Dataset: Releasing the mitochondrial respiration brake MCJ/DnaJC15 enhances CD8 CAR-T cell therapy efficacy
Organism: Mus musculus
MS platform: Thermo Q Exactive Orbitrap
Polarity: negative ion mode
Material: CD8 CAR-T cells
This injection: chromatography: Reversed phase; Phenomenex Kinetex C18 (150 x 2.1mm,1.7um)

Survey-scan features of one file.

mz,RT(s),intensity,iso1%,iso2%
78.959,243,3.8e5,-,-
236.887,244,6.7e4,-,-
282.958,245,8.4e4,-,-
118.927,245,9.9e4,-,-
164.957,247,1.1e5,-,-
116.972,247,9.0e4,-,-
99.006,247,3.6e5,-,-
84.991,247,2.5e5,-,-
181.009,247,1.5e5,-,-
310.935,247,6.9e4,-,-
270.942,248,1.1e5,-,-
126.965,248,4.0e5,-,-
162.893,248,3.5e5,-,-
352.945,249,6.9e4,-,-
126.965,254,3.9e5,-,-
83.025,255,4.1e5,-,-
106.041,255,1.6e5,-,-
118.927,255,8.1e4,-,-
126.965,257,3.9e5,-,-
126.965,258,4.1e5,-,-
155.002,259,1.9e5,-,-
158.893,260,1.9e5,-,-
109.041,261,1.1e5,-,-
78.919,262,2.7e5,-,-
162.893,262,5.1e5,-,-
156.895,262,3.1e5,-,-
118.927,262,6.9e4,-,-
158.893,264,2.1e5,-,-
118.927,264,6.0e4,-,-
126.965,264,3.9e5,-,-
164.896,265,2.3e5,-,-
126.965,266,3.9e5,-,-
118.927,266,6.3e4,-,-
80.917,266,2.7e5,-,-
78.959,267,1.2e5,-,-
83.025,268,6.0e5,-,-
162.893,269,5.2e5,-,-
156.895,269,3.1e5,-,-
121.030,269,1.2e5,-,-
126.965,269,3.8e5,-,-
96.970,270,5.9e5,-,-
83.025,273,5.9e5,-,-
68.014,273,2.2e5,-,-
78.919,274,2.5e5,-,-
98.025,274,1.6e5,-,-
75.009,274,1.5e5,-,-
126.965,274,3.9e5,-,-
83.025,275,5.6e5,-,-
158.893,276,1.9e5,-,-
78.919,277,2.5e5,-,-
96.970,279,4.9e5,-,-
162.893,279,4.9e5,-,-
126.965,281,3.8e5,-,-
83.025,281,5.4e5,-,-
83.025,283,5.3e5,-,-
68.014,283,2.1e5,-,-
78.919,284,2.5e5,-,-
126.965,287,3.6e5,-,-
162.893,289,4.5e5,-,-
126.965,290,3.8e5,-,-
83.025,292,5.0e5,-,-
68.014,293,2.1e5,5,-
96.970,294,3.9e5,-,-
126.965,296,3.8e5,-,-
164.896,297,1.6e5,-,-
